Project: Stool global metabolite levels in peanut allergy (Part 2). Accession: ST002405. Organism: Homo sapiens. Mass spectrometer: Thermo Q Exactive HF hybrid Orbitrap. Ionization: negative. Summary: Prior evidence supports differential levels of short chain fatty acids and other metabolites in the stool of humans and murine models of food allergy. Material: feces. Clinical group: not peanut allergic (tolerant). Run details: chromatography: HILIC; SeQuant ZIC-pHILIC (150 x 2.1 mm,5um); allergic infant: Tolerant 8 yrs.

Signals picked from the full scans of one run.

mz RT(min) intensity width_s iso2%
142.0615 6.17 5.6e5 14 -
131.0706 6.19 4.5e5 22 -
73.0397 6.22 9.0e5 4 -
155.0014 6.22 8.7e5 15 -
165.0299 6.24 5.4e6 21 -
160.0069 6.24 9.5e5 18 4
73.0169 6.24 9.4e5 8 -
189.0399 6.24 3.6e5 22 -
155.0456 6.28 5.0e5 14 -
218.1032 6.30 4.9e6 24 -
163.0605 6.30 2.2e6 21 -
144.0296 6.30 9.6e5 18 -
202.1080 6.30 4.5e5 25 -
73.0284 6.33 7.2e7 20 -
73.0400 6.35 9.4e5 11 -
110.9571 6.35 4.9e5 14 -
205.0713 6.38 3.2e5 32 -
73.0173 6.40 1.1e6 9 -
157.0865 6.40 6.3e5 21 -
206.0455 6.40 5.4e5 17 -
283.1187 6.45 3.9e5 19 -
134.0465 6.47 3.4e5 18 -
210.0880 6.47 3.3e5 20 -
73.0397 6.52 4.1e5 9 -
130.0502 6.55 6.7e5 17 -
82.9531 6.55 3.8e5 10 -
181.0502 6.60 1.7e7 18 -
143.0707 6.60 4.1e5 18 -
169.0613 6.65 1.6e6 17 -
164.0572 6.65 1.4e6 17 -
209.1028 6.65 1.1e6 16 -
187.1083 6.67 5.1e5 25 -
187.0720 6.70 1.1e6 17 -
93.0335 6.70 3.4e5 48 -
185.0451 6.73 1.6e6 17 -
142.0504 6.75 3.9e5 24 -
311.1351 6.81 2.2e6 21 1
103.0391 6.81 7.8e5 16 -
193.0714 6.81 5.4e5 19 -
194.9964 6.91 4.5e6 18 2
142.0867 6.94 4.4e5 18 -
112.9847 6.94 3.6e5 77 -
164.0324 6.97 4.3e5 10 -
292.1404 6.99 3.4e5 25 -
164.0710 7.02 5.0e7 17 -
248.1139 7.02 1.8e6 21 -
160.0610 7.02 9.0e5 19 6
133.0499 7.02 7.6e5 21 -
85.0284 7.05 2.7e6 22 -
188.0923 7.05 1.8e6 25 -
174.0984 7.05 8.5e5 14 -
459.2084 7.05 6.2e5 25 5
97.0284 7.05 5.5e5 19 -
243.1237 7.07 1.5e6 25 -
164.1086 7.10 5.2e5 9 -
135.0303 7.15 1.1e7 20 -
172.0609 7.18 4.0e6 22 -
121.0573 7.18 9.7e5 25 -
140.9678 7.20 3.3e5 15 -
165.0220 7.25 7.0e6 21 3
161.0448 7.28 8.5e6 18 -
91.0390 7.28 6.8e6 18 -
205.0351 7.28 4.0e6 17 1
71.0127 7.28 4.1e5 21 -
101.0234 7.33 4.0e5 23 -
379.1610 7.41 7.3e5 39 -
224.0409 7.41 4.4e5 12 -
677.2870 7.41 4.0e5 49 -
457.1930 7.43 1.8e6 41 -
337.1505 7.43 6.3e5 37 -
135.0113 7.46 1.0e6 16 -
180.0522 7.49 2.5e6 19 -
181.0362 7.53 3.1e6 16 -
204.0874 7.53 1.1e6 16 -
244.0321 7.53 5.7e5 11 -
267.0832 7.53 4.3e5 13 -
130.0593 7.56 1.3e6 16 -
130.1128 7.59 1.3e6 6 -
184.0722 7.59 1.2e6 13 -
153.0385 7.59 4.0e5 15 -
116.0344 7.59 3.7e5 13 -
307.0857 7.59 3.7e5 13 -
355.0996 7.62 3.9e6 13 2
245.1392 7.62 5.4e5 15 -
144.0659 7.62 4.9e5 13 -
239.1134 7.62 4.0e5 32 14
337.0536 7.62 3.5e5 12 -
140.0345 7.62 3.5e5 13 -
130.0864 7.64 1.2e8 20 -
292.1040 7.64 1.4e7 18 -
585.2147 7.64 4.1e5 15 -
196.0723 7.64 4.1e5 15 -
473.1872 7.67 6.0e5 20 -
202.0717 7.67 3.4e5 29 -
448.1210 7.70 1.8e6 12 -
128.0600 7.70 4.2e5 12 -
128.0078 7.70 3.5e5 10 -
128.0344 7.73 3.9e7 15 -
155.0090 7.73 2.7e7 15 -
111.0189 7.73 7.7e6 17 2
130.1139 7.73 9.2e5 10 -
91.0390 7.73 6.3e5 7 -
237.0978 7.73 5.8e5 38 -
163.0604 7.76 1.4e7 18 1
269.0416 7.76 1.2e6 16 -
362.0629 7.76 1.1e6 12 -
135.0655 7.76 5.4e5 16 -
128.0083 7.76 4.8e5 13 -
139.0505 7.79 2.8e6 13 -
206.0455 7.81 1.9e7 16 -
193.0713 7.81 1.5e6 35 -
164.0473 7.81 1.1e6 16 -
226.0354 7.81 5.5e5 15 -
329.1031 7.84 1.1e6 17 -
100.0519 7.84 5.4e5 19 -
201.1129 7.86 9.2e5 19 -
159.0656 7.86 3.7e5 19 -
130.0597 7.89 8.2e5 4 -
231.1236 7.89 3.3e5 18 -
189.0876 7.91 3.4e5 15 -
126.0188 7.93 3.6e5 6 -
152.0306 7.96 2.7e7 17 -
147.0291 7.96 6.7e6 16 -
130.1129 7.96 1.2e6 8 -
245.0488 7.96 9.9e5 14 7
153.0286 7.96 8.4e5 15 -
87.0077 7.96 4.1e5 17 -
305.0703 7.98 3.4e7 17 3
130.0593 7.98 1.1e6 8 -
173.0927 7.98 4.9e5 18 -
130.0599 8.03 1.1e6 10 -
137.1038 8.03 8.8e5 15 -
139.0062 8.03 5.4e5 7 -
264.0877 8.03 4.2e5 14 -
144.0294 8.07 5.6e6 16 -
130.1135 8.07 1.1e6 10 -
126.0188 8.07 1.0e6 8 -
289.1659 8.07 3.4e5 16 -
215.0558 8.09 5.3e5 15 -
335.0622 8.09 5.2e5 27 -
138.0190 8.14 5.5e5 13 -
130.0605 8.14 3.4e5 14 -
146.0453 8.17 7.4e5 11 -
130.1140 8.17 3.7e5 14 -
137.0348 8.20 1.1e7 14 -
93.0448 8.20 6.1e5 11 -
173.0815 8.20 3.9e5 19 -
148.0430 8.22 2.3e7 17 3
116.0707 8.22 3.8e6 17 -
159.0769 8.22 2.1e6 14 -
173.0563 8.22 1.5e6 12 -
187.0608 8.22 1.4e6 14 -
203.0823 8.30 8.6e6 19 -
230.1033 8.30 1.3e6 23 -
167.0345 8.30 1.3e6 15 -
154.0570 8.30 4.3e5 14 -
287.0774 8.30 3.8e5 19 -
175.0607 8.30 3.4e5 13 -
185.0216 8.33 5.6e5 13 -
189.0764 8.33 5.1e5 19 -
287.1251 8.33 4.0e5 19 -
259.1299 8.33 3.3e5 34 -
71.0127 8.36 5.4e5 30 -
207.0508 8.38 1.8e6 14 -
131.0343 8.38 3.3e5 14 -
174.0767 8.42 1.4e6 15 -
155.0457 8.42 7.3e5 12 -
113.0235 8.42 4.0e5 27 -
158.0452 8.43 1.9e6 14 -
149.0451 8.43 1.1e6 21 -
241.1082 8.48 3.6e6 15 -
157.0247 8.51 3.2e6 13 -
159.0657 8.51 6.8e5 16 -
120.0495 8.51 6.2e5 13 -
131.0343 8.51 3.4e5 6 -
193.0350 8.53 2.5e6 15 -
75.0077 8.53 1.2e6 13 -
105.0184 8.53 6.8e5 13 -
150.9915 8.53 6.1e5 6 -
151.0586 8.53 4.3e5 10 -
170.9963 8.56 1.3e6 13 -
309.0589 8.56 3.8e5 13 -
179.0556 8.58 3.1e6 25 -
173.0076 8.58 5.5e5 15 -
151.0254 8.60 6.1e7 18 -
303.0596 8.60 9.8e5 13 -
152.0227 8.60 6.0e5 15 -
217.0715 8.62 4.6e5 14 -
247.1186 8.65 7.2e5 14 -
151.0590 8.65 6.5e5 10 -
187.0971 8.67 3.6e6 14 -
93.0440 8.67 1.3e6 14 -
195.0295 8.67 4.2e5 18 -
150.9908 8.67 3.8e5 6 -
243.0621 8.72 4.2e5 17 -
153.0384 8.81 6.5e6 16 -
307.0861 8.81 4.6e6 16 1
84.0080 8.88 5.5e5 67 -
251.0774 8.90 2.7e6 15 -
253.0928 8.97 5.5e5 18 -
